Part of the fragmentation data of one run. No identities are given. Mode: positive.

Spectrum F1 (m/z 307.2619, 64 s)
263.9082   100, 227.8831   97, 221.9236   69, 251.9074   63, 238.9309   62, 286.9287   62, 237.8899   61, 204.9286   54, 226.1749   54, 194.9094   53, 216.9620   52, 265.8948   52, 276.1133   52, 230.9245   50, 232.0575   49, 270.9489   48, 269.9153   47, 163.9123   46

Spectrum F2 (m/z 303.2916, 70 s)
152.9513   100, 194.9178   69, 135.0290   64, 261.9239   62, 262.9518   62, 228.1956   58, 245.8892   57, 98.0643   54, 252.0497   53, 246.8945   52, 181.9939   51, 217.1028   44, 231.9274   44, 268.8936   43, 263.9116   42, 227.8907   41, 250.9016   41, 254.8678   40

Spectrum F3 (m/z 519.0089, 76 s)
437.3165   100, 424.1243   95, 451.4969   90, 492.3222   81, 150.9724   76, 166.0991   73, 346.8833   73, 421.7968   71, 424.4602   66, 353.8751   63, 395.4770   61, 386.4750   60, 455.8856   58, 323.2333   56, 503.9526   55, 366.8821   52, 394.8681   35, 348.6897   31

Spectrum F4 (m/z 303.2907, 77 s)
263.9054   100, 284.9004   39, 253.9157   39, 275.9048   37, 245.8732   37, 270.9191   36, 227.8794   35, 260.9201   34, 177.1906   33, 245.8975   33, 222.9408   33, 198.9451   31, 215.8820   31, 180.9406   31, 162.9358   29, 183.0361   29, 266.9561   29, 299.9047   29

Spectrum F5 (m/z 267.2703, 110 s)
234.9380   100, 198.9303   88, 220.9368   61, 177.0105   57, 230.9265   55, 231.9268   55, 116.9418   54, 134.9440   52, 91.0618   50, 236.9516   50, 194.9007   49, 252.9624   49, 196.9135   43, 131.9745   42, 131.0007   41, 216.9264   38, 254.8736   38, 206.9147   37

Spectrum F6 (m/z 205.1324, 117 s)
164.9733   100, 120.9539   86, 138.9617   60, 106.9589   57, 175.9828   56, 156.9708   55, 159.0420   49, 97.9972   48, 183.9523   47, 158.9943   45, 121.0620   44, 183.9846   42, 176.9260   40, 124.9687   33, 105.0687   22, 121.9500   20

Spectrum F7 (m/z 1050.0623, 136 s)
129.0526   100, 880.9529   46, 1006.9683   33, 731.7267   21, 943.9802   21, 959.5227   16, 766.9508   5

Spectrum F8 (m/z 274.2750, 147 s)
158.9240   100, 234.9441   64, 140.9204   63, 254.9594   56, 234.9962   49, 251.9062   48, 145.0992   45, 170.9349   42, 194.9091   41, 252.9657   41, 162.9409   40, 204.9283   37, 242.9099   37, 133.0163   36, 198.9254   35, 208.9339   35, 130.9982   34, 216.9441   34

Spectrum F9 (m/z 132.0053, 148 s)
71.1089   100, 118.3787   27, 104.9422   23, 116.9289   18, 72.2388   15, 72.4469   15

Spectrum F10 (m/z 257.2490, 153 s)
236.9505   100, 198.9243   80, 200.9225   59, 218.9378   59, 112.9924   44, 109.1004   44, 214.9245   36, 252.9396   34, 253.9473   34, 122.0971   33, 133.9101   32, 234.9358   32, 148.0249   32, 152.9510   29, 203.9415   28, 176.9391   27, 183.9091   26, 194.9147   26

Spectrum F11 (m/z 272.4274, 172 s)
173.9357   100, 231.9388   98, 210.9077   93, 157.0165   89, 251.9131   85, 238.9088   84, 208.9624   82, 224.9227   82, 232.9224   80, 121.9607   78, 177.0077   78, 243.2074   78, 199.9251   76, 141.0502   75, 256.2597   75, 261.9070   75, 269.9244   73, 228.8925   67

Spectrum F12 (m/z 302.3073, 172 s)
194.9061   100, 198.0313   59, 193.0750   56, 252.9749   56, 124.0696   52, 131.0029   51, 111.0787   49, 242.9184   49, 205.9630   47, 115.0097   45, 238.8904   45, 245.8947   45, 225.8843   44, 98.9859   42, 230.9342   42, 253.9217   41, 212.9174   39, 225.8574   39

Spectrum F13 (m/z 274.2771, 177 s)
234.9521   100, 216.9352   59, 270.9254   59, 231.9692   56, 178.9474   47, 173.0453   46, 196.9134   46, 176.9310   45, 195.9183   42, 130.9984   40, 216.9557   40, 180.9538   39, 239.9276   39, 170.9843   38, 182.9741   37, 260.9135   36, 137.0538   36, 198.9286   36

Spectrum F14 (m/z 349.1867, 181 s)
284.3065   100, 262.0812   90, 253.9284   88, 299.9014   88, 248.0362   85, 261.9074   85, 150.0062   82, 331.3980   74, 151.0042   72, 285.0616   70, 252.9342   69, 282.8767   67, 135.0658   66, 282.0974   66, 275.8752   61, 302.1064   61, 326.0968   61, 171.0625   59

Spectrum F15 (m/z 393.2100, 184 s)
393.2115   100, 341.8452   18, 269.9345   17, 236.1074   15, 272.1152   14, 195.1147   13, 120.0835   13, 246.9221   12, 325.2675   12, 211.1101   12, 352.8842   11, 382.4386   11, 309.8717   11, 331.2169   10, 344.9153   10, 347.1871   10, 310.8984   9, 313.2103   9

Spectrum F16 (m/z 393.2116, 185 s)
393.2075   100, 350.8782   15, 354.8853   15, 336.8733   13, 234.0886   11, 148.0758   11, 334.3954   11, 295.8677   11, 207.0952   10, 306.8332   10, 205.1363   10, 344.9339   10, 258.1357   9, 358.8953   9, 360.7137   9, 129.1000   9, 149.0233   9, 182.1036   9

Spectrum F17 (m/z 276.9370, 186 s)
134.9426   100, 234.9512   84, 120.0857   57, 222.9616   54, 109.0340   52, 180.9165   52, 124.0498   51, 152.9519   50, 140.9157   47, 196.9108   47, 155.1703   46, 228.9499   46, 129.1023   44, 242.9286   43, 162.9358   41, 178.2299   41, 194.9091   40, 133.1012   38

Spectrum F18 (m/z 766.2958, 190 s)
766.2854   100, 759.3191   95, 354.6647   90, 612.8093   80, 155.1182   68, 617.7577   63, 722.4753   61, 706.6846   54, 732.6794   54, 695.2156   53, 748.6910   53, 764.4193   51, 538.2313   47, 699.7804   47, 603.7979   46, 298.1435   44, 709.7281   42, 521.1619   41

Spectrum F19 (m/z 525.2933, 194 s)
256.9286   100, 398.8535   90, 392.8701   80, 377.8001   78, 474.8313   78, 347.3533   74, 523.2522   66, 319.0411   62, 492.8378   62, 475.8372   60, 440.8124   58, 298.0367   56, 420.9305   54, 437.1328   54, 334.8751   52, 469.2007   52, 420.8162   44, 226.1203   40

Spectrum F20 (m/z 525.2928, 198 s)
525.2879   100, 387.8484   11, 467.8580   11, 295.1974   10, 194.0132   9, 345.7690   9, 120.0639   9, 483.1722   8, 223.1456   8, 361.0498   8, 371.8436   8, 116.0723   8, 321.1089   8, 378.8296   8, 325.7985   8, 417.1405   7, 350.8694   7, 305.1351   7

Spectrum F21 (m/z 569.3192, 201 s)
569.3123   100, 435.8407   31, 341.8669   25, 406.8257   24, 428.7815   23, 149.0137   22, 448.8121   21, 215.1372   21, 359.8638   21, 397.8295   21, 427.2878   21, 350.8542   20, 554.7976   20, 387.0891   20, 513.7192   18, 540.8599   18, 396.4185   17, 458.6873   17

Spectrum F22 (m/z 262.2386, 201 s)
234.9477   100, 200.2016   63, 236.9453   50, 218.9317   44, 200.9613   42, 203.9129   35, 208.9365   35, 234.9747   35, 97.9596   33, 149.0137   33, 124.9707   31, 194.9056   31, 96.0711   30, 133.0597   29, 175.9007   29, 218.9023   29, 198.9364   28, 254.9687   28

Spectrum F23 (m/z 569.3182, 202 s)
569.3127   100, 402.8439   13, 221.0232   13, 386.3338   12, 416.7179   12, 369.9741   11, 407.8574   11, 424.2426   11, 264.9803   10, 343.1516   10, 356.2133   10, 495.0572   10, 445.7961   9, 535.8154   9, 152.9484   9, 253.9091   9, 422.8591   9, 503.8315   8

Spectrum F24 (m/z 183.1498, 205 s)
142.9821   100, 134.9428   63, 106.9600   61, 133.9783   56, 156.9743   41, 124.9725   41, 115.9686   35, 88.9523   33, 120.9549   30, 122.9822   30, 47.9408   30, 134.9779   30, 101.9404   29, 118.9625   29, 104.9608   28, 86.0132   27, 116.9333   25, 156.9519   24

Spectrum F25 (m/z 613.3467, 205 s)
613.3402   100, 474.8278   11, 498.3203   11, 200.0801   11, 270.9711   11, 490.7719   10, 520.7493   10, 285.1556   10, 372.8955   10, 459.8138   10, 540.2364   9, 231.0796   9, 413.8366   9, 184.0736   8, 395.1647   8, 473.2731   8, 610.6601   7, 368.3809   7

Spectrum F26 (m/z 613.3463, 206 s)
613.3397   100, 313.2064   18, 313.2768   18, 484.7996   18, 472.8528   17, 548.8452   16, 392.8151   15, 556.1946   15, 567.2156   15, 242.2003   14, 451.3270   13, 471.2755   13, 168.1379   12, 314.1892   12, 451.8257   12, 457.8066   11, 446.8591   10, 607.7579   9

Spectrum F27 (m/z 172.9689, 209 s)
134.9413   100, 124.9707   54, 106.9600   51, 156.9617   51, 152.9510   47, 116.9336   38, 138.9584   35, 148.0188   34, 98.0108   31, 119.0243   31, 90.9782   29, 115.9629   29, 136.9369   28, 153.0024   28, 116.9761   27, 133.9790   27, 150.0205   25, 130.9983   24

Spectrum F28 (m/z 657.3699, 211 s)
657.3636   100, 575.7604   74, 485.3038   71, 547.7234   71, 254.1122   58, 399.8398   58, 385.8691   54, 527.7669   54, 266.2870   52, 552.7875   49, 489.3125   48, 398.2188   47, 465.9843   47, 245.0473   46, 355.1033   46, 622.8157   46, 564.8123   45, 380.0967   44

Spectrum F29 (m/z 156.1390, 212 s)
88.9523   100, 152.9494   54, 153.9537   54, 133.9774   52, 115.9717   51, 106.9620   50, 116.9655   49, 134.9435   48, 120.0269   47, 124.9419   45, 91.9733   43, 133.0805   43, 124.9721   41, 120.9678   39, 142.9797   36, 120.9416   35, 106.9937   31, 135.9408   31

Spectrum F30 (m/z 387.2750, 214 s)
205.1295   100, 178.1188   29, 206.1308   15, 283.8872   6, 321.8935   5, 336.3585   5, 97.0562   5, 323.3761   5, 223.1429   5, 118.1299   4, 340.8932   4, 258.1003   4, 205.0079   4, 346.9059   4, 281.9326   4, 300.8920   4, 207.1335   4, 317.2251   4

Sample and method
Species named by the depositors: Bryozoan and Tunicates
Acquired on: maXis
Preparation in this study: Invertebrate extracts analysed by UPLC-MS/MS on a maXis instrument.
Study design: Extracts of bryozoan and tunicate invertebrates from a reef were profiled by UPLC-MS/MS for molecular networking.
Method: UPLC-MS/MS, maXis
Material: invertebrate extract (bryozoan or tunicate)
Data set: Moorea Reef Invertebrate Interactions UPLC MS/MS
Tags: SILAC, Yeast
Accession: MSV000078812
